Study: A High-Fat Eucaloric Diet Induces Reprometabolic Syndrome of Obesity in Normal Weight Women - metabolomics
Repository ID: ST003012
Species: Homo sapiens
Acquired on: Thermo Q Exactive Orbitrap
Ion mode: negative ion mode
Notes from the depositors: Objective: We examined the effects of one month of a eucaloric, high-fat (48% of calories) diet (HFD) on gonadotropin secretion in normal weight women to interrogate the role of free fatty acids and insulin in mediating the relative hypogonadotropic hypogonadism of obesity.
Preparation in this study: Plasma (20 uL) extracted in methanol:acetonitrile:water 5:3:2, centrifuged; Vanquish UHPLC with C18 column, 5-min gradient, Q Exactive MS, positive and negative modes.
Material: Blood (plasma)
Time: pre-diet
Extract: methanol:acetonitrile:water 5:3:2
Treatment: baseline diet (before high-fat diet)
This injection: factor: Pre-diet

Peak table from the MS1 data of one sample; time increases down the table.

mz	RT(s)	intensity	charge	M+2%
118.926	3	2.1e5	-	-
141.016	7	4.2e5	-	-
118.926	7	2.6e5	-	-
131.035	7	1.8e4	-	-
118.926	9	2.4e5	-	-
83.026	9	1.9e4	-	-
145.051	13	2.4e4	-	-
83.026	13	2.0e4	-	-
116.923	15	6.0e4	-	-
118.926	19	2.4e5	-	-
85.003	21	3.6e5	-	-
118.926	25	2.2e5	-	-
294.831	27	1.6e5	-	-
214.859	27	3.2e4	-	-
218.852	27	1.8e4	-	-
369.983	28	2.9e5	-	-
693.016	28	3.8e5	1	-
368.985	28	1.3e5	-	-
380.999	28	3.9e5	-	-
692.016	28	2.9e5	-	-
259.013	28	2.8e5	-	-
317.991	28	1.5e5	-	-
230.982	28	1.1e5	-	-
345.985	28	1.0e5	-	-
87.001	28	8.3e4	-	-
445.969	28	8.0e4	-	-
370.981	28	7.8e4	-	-
674.044	29	2.8e5	-	-
687.027	29	2.4e5	2	-
257.008	29	2.0e5	-	-
124.014	29	1.1e5	-	-
356.993	29	3.1e5	-	-
290.006	29	3.0e5	-	-
843.058	29	2.5e5	-	-
345.026	29	2.1e5	-	-
337.021	29	1.5e5	-	-
185.993	29	1.4e5	-	-
86.751	29	1.1e5	-	-
327.015	29	3.5e5	-	-
91.029	29	3.2e5	-	-
212.959	29	2.9e5	-	-
211.987	29	2.9e5	-	-
214.025	29	2.7e5	-	-
290.072	29	2.6e5	-	-
140.002	29	2.4e5	-	-
163.003	29	2.1e5	-	-
269.010	29	1.9e5	-	-
202.091	29	1.9e5	-	-
240.043	29	1.9e5	-	-
112.039	29	1.8e5	-	-
82.258	29	1.7e5	-	-
108.036	29	1.4e5	-	-
185.971	29	1.4e5	-	-
107.029	29	1.3e5	-	-
311.017	29	1.1e5	-	-
486.061	30	4.5e5	-	-
271.025	30	3.3e5	-	-
299.020	30	2.9e5	-	-
229.984	30	2.9e5	-	-
169.977	30	2.5e5	-	-
90.008	30	7.4e4	-	-
305.063	30	4.6e5	-	-
321.042	30	3.9e5	-	-
256.001	30	3.3e5	-	-
257.022	30	2.4e5	-	-
228.990	30	2.3e5	-	-
373.010	30	1.9e5	-	-
97.967	30	1.9e5	-	-
283.025	30	1.9e5	-	-
116.536	30	1.8e5	-	-
125.986	30	1.8e5	-	-
69.014	30	1.7e5	-	-
361.020	30	1.6e5	-	-
88.038	30	1.4e5	-	-
951.160	30	4.3e5	1	-
913.213	30	4.0e5	-	-
641.091	30	4.0e5	-	-
177.992	30	2.5e5	-	-
496.046	30	2.1e5	-	-
115.063	30	1.8e5	-	-
246.086	30	1.6e5	-	-
228.075	30	1.6e5	-	-
323.001	30	1.4e5	-	-
634.091	30	1.4e5	-	-
87.031	30	1.4e5	-	-
229.047	30	1.3e5	-	-
405.029	31	3.5e5	-	-
330.095	31	3.1e5	-	-
167.009	31	2.5e5	-	-
129.066	31	2.3e5	-	-
184.985	31	1.3e5	-	-
273.073	31	4.4e5	-	-
354.994	31	4.1e5	1	-
254.994	31	3.3e5	-	-
486.562	31	3.3e5	-	-
661.066	31	3.2e5	1	81
129.018	31	3.1e5	-	-
231.062	31	2.9e5	-	-
173.056	31	2.7e5	-	-
353.997	31	2.4e5	-	-
411.020	31	2.4e5	-	-
171.076	31	2.3e5	-	-
283.043	31	2.3e5	-	-
352.015	31	2.2e5	-	-
444.971	31	1.9e5	-	-
387.036	31	1.7e5	-	-
170.069	31	1.7e5	-	-
175.043	31	1.6e5	-	-
85.028	31	1.5e5	-	-
105.073	31	1.5e5	-	-
141.066	31	4.0e5	-	-
391.009	31	2.6e5	-	-
176.992	31	2.3e5	-	-
247.057	31	2.2e5	-	-
545.105	31	1.3e5	-	-
627.114	31	1.2e5	-	-
180.498	31	2.8e5	-	-
175.003	31	1.9e5	-	-
229.083	31	1.7e5	-	-
658.057	31	1.4e5	-	-
169.061	31	1.2e5	-	-
134.035	32	1.4e5	-	-
123.019	32	1.2e5	-	-
126.030	32	8.3e4	-	-
334.027	32	8.2e4	-	-
170.832	32	3.3e5	-	-
378.019	32	3.1e5	-	-
757.043	32	2.0e5	-	-
172.829	32	1.6e5	-	-
524.985	32	1.2e5	-	-
155.045	32	1.2e5	-	-
692.005	32	9.8e4	-	-
148.863	32	3.6e5	-	-
351.013	32	3.5e5	-	-
444.981	32	3.4e5	-	-
168.835	32	1.8e5	-	-
772.010	32	1.8e5	-	-
402.955	32	1.6e5	-	-
375.985	32	1.5e5	-	-
176.935	32	1.5e5	-	-
539.949	32	8.7e4	-	-
727.979	32	7.8e4	-	-
189.051	32	5.5e4	-	-
274.105	33	3.5e5	-	-
206.869	33	3.0e5	-	-
217.083	33	2.7e5	-	-
194.946	33	2.6e5	-	-
226.976	33	2.6e5	-	-
185.950	33	2.3e5	-	-
441.972	33	2.2e5	-	-
208.867	33	1.9e5	-	-
174.946	33	1.8e5	-	-
445.979	33	1.5e5	-	-
131.001	33	1.5e5	-	-
368.986	33	1.5e5	-	-
172.028	33	1.2e5	-	-
386.989	33	8.5e4	-	-
107.984	33	7.3e4	-	-
728.980	33	6.7e4	-	-
85.999	33	4.4e5	-	-
111.019	33	3.2e5	-	-
328.485	33	2.9e5	-	-
479.946	33	2.8e5	-	-
760.952	33	2.5e5	-	-
256.016	33	2.0e5	-	-
149.011	33	1.9e5	-	-
407.990	33	1.8e5	-	-
140.045	33	1.7e5	-	-
161.841	33	1.7e5	-	-
710.010	33	1.6e5	-	-
98.972	33	1.5e5	-	-
159.844	33	1.5e5	-	-
485.979	33	1.4e5	-	-
786.975	33	1.4e5	-	-
395.967	33	1.2e5	-	-
357.982	33	1.2e5	-	-
357.995	33	1.1e5	-	-
487.976	33	1.0e5	-	-
91.989	33	9.7e4	-	-
208.934	33	9.6e4	-	-
693.005	33	8.2e4	-	-
188.023	33	7.8e4	-	-
196.894	33	6.9e4	-	-
370.980	33	6.9e4	-	-
82.970	33	3.6e5	-	-
340.001	33	3.4e5	-	-
724.975	33	3.4e5	-	-
462.990	33	2.9e5	1	64
688.998	33	2.1e5	-	-
409.986	33	1.7e5	-	-
305.977	33	1.6e5	-	-
383.485	33	1.4e5	-	-
762.949	33	1.3e5	-	-
408.988	33	1.1e5	-	-
170.056	33	8.5e4	-	-
489.492	33	8.4e4	-	-
490.490	33	8.3e4	-	-
449.980	33	8.3e4	-	-
384.484	33	7.2e4	-	-
342.988	34	4.6e5	-	-
199.969	34	4.6e5	-	-
377.957	34	4.4e5	-	-
123.948	34	4.2e5	-	-
300.005	34	3.9e5	-	-
250.976	34	3.6e5	-	-
78.917	34	3.3e5	-	-
356.983	34	3.1e5	-	-
290.994	34	3.1e5	-	-
329.483	34	2.8e5	-	-
102.018	34	2.6e5	-	-
330.482	34	2.4e5	-	-
355.985	34	2.4e5	-	-
432.976	34	2.3e5	-	-
299.986	34	2.2e5	-	-
227.984	34	2.0e5	-	-
201.802	34	1.6e5	-	-
331.481	34	1.6e5	-	-
91.965	34	1.5e5	-	-
327.486	34	1.4e5	-	-
515.992	34	1.2e5	-	-
415.948	34	1.2e5	-	-
358.980	34	1.2e5	-	-
252.974	34	1.2e5	-	-
726.973	34	1.2e5	-	-
193.035	34	1.1e5	-	-
461.992	34	9.9e4	-	-
351.977	34	9.5e4	-	-
295.005	34	8.5e4	-	-
436.488	34	6.3e4	-	-
176.928	34	5.7e4	-	-
303.980	34	4.1e5	-	-
80.915	34	3.8e5	-	-
125.945	34	3.5e5	-	-
246.982	34	3.3e5	-	-
164.835	34	3.2e5	-	-
354.986	34	2.6e5	-	-
200.973	34	2.3e5	-	-
108.918	34	2.1e5	-	-
74.939	34	2.1e5	-	-
156.924	34	2.0e5	-	-
106.921	34	1.9e5	-	-
167.996	34	1.7e5	-	-
144.029	34	1.5e5	-	-
460.993	34	1.5e5	-	-
200.931	34	1.4e5	-	-
149.044	34	1.4e5	-	-
180.859	34	1.3e5	-	-
156.983	34	1.3e5	-	-
190.892	34	1.3e5	-	-
434.972	34	1.2e5	-	-
417.946	34	1.2e5	-	-
224.007	34	1.2e5	-	-
152.001	34	1.1e5	-	-
369.984	34	1.1e5	-	-
192.889	34	1.1e5	-	-
171.040	34	9.4e4	-	-
159.077	34	9.4e4	-	-
116.003	34	9.0e4	-	-
124.990	34	9.0e4	-	-
178.858	34	8.8e4	-	-
517.990	34	8.8e4	-	-
411.984	34	8.6e4	-	-
174.860	34	8.2e4	-	-
118.000	34	8.1e4	-	-
335.982	34	8.0e4	-	-
127.014	34	7.7e4	-	-
177.859	34	7.6e4	-	-
106.013	34	5.9e4	-	-
159.040	34	4.1e4	-	-
164.839	34	4.6e5	-	-
128.891	34	4.3e5	-	-
130.888	34	4.2e5	-	-
195.050	34	3.9e5	-	-
157.862	34	3.5e5	-	-
125.034	34	3.1e5	-	-
182.031	34	3.0e5	-	-
286.026	34	2.6e5	-	-
349.006	34	2.2e5	-	-
165.040	34	2.2e5	-	-
160.061	34	2.2e5	-	-
176.836	34	2.0e5	-	-
96.921	34	1.5e5	-	-
147.029	34	1.5e5	-	-
690.004	34	1.3e5	-	-
168.831	34	1.2e5	-	-
252.881	34	1.2e5	-	-
139.025	34	1.1e5	-	-
198.934	34	1.0e5	-	-
322.002	34	9.0e4	-	-
725.979	34	8.5e4	-	-
222.010	34	6.1e4	-	-
439.915	34	5.8e4	-	-
368.835	34	5.5e4	-	-
91.002	35	4.0e5	-	-
154.868	35	4.0e5	-	-
130.050	35	2.5e5	-	-
125.000	35	2.2e5	-	-
151.873	35	2.1e5	-	-
181.000	35	1.8e5	-	-
152.046	35	1.7e5	-	-
463.954	35	1.3e5	-	-
366.986	35	9.8e4	-	-
710.980	35	9.2e4	-	-
461.007	35	8.1e4	-	-
140.009	35	7.7e4	-	-
126.997	35	7.0e4	-	-
210.931	35	5.3e4	-	-
166.012	35	4.4e5	-	-
266.947	35	4.1e5	-	-
548.000	35	3.2e5	-	-
105.018	35	2.9e5	-	-
137.873	35	2.8e5	-	-
156.865	35	2.5e5	-	-
204.994	35	2.4e5	-	-
199.010	35	2.4e5	-	-
187.041	35	2.3e5	-	-
112.998	35	2.3e5	-	-
206.031	35	2.0e5	-	-
163.839	35	2.0e5	-	-
124.014	35	1.8e5	-	-
165.837	35	1.7e5	-	-
76.987	35	1.4e5	-	-
173.962	35	1.4e5	-	-
403.951	35	1.4e5	-	-
264.989	35	8.8e4	-	-
189.988	35	8.3e4	-	-
152.936	35	8.2e4	-	-
189.087	35	7.4e4	-	-
441.925	35	7.0e4	-	-
151.006	35	7.0e4	-	-
255.233	35	6.5e4	-	-
84.019	35	6.3e4	-	-
107.043	35	4.7e4	-	-
132.899	35	4.6e5	-	-
136.050	35	3.8e5	-	-
137.891	35	3.5e5	-	-
95.024	35	3.4e5	-	-
201.025	35	3.3e5	-	-
146.982	35	3.1e5	-	-
98.965	35	3.0e5	-	-
99.924	35	3.0e5	-	-
127.000	35	2.9e5	-	-
234.976	35	2.1e5	-	-
187.009	35	1.9e5	-	-
172.946	35	1.5e5	-	-
148.051	35	1.5e5	-	-
264.998	35	1.4e5	-	-
118.898	35	1.4e5	-	-
121.013	35	1.3e5	-	-
443.921	35	1.2e5	-	-
100.003	35	1.2e5	-	-
142.050	35	1.2e5	-	-
217.003	35	1.2e5	-	-
110.023	35	1.2e5	-	-
101.034	35	1.2e5	-	-
121.039	35	1.2e5	-	-
139.001	35	1.1e5	-	-
138.030	35	1.1e5	-	-
96.019	35	1.1e5	-	-
215.936	35	1.0e5	-	-
213.880	35	9.7e4	-	-
112.014	35	9.3e4	-	-
144.066	35	8.5e4	-	-
138.889	35	8.4e4	-	-
166.061	35	8.0e4	-	-
236.971	35	7.4e4	-	-
319.009	35	7.3e4	-	-
126.018	35	6.7e4	-	-
111.055	35	5.9e4	-	-
343.047	35	5.8e4	-	-
185.962	35	5.7e4	-	-
273.050	35	5.1e4	-	-
65.997	35	5.0e4	-	-
94.028	35	4.2e4	-	-
135.970	36	4.0e5	-	-
150.889	36	3.4e5	-	-
73.028	36	3.1e5	-	-
107.024	36	2.9e5	-	-
108.019	36	2.4e5	-	-
254.990	36	2.3e5	-	-
260.024	36	2.1e5	-	-
134.035	36	1.9e5	-	-
165.004	36	1.8e5	-	-
177.033	36	1.3e5	-	-
74.960	36	1.2e5	-	-
198.028	36	1.1e5	-	-
99.006	36	9.4e4	-	-
383.987	36	9.1e4	-	-
164.046	36	8.9e4	-	-
124.039	36	7.4e4	-	-
235.974	36	6.6e4	-	-
133.049	36	5.9e4	-	-
291.000	36	5.9e4	-	-
321.966	36	4.5e5	-	-
255.088	36	2.8e5	-	-
181.050	36	2.5e5	-	-
323.964	36	1.2e5	-	-
630.992	36	7.9e4	1	-
146.027	36	5.2e4	-	-
176.983	36	4.3e4	-	-
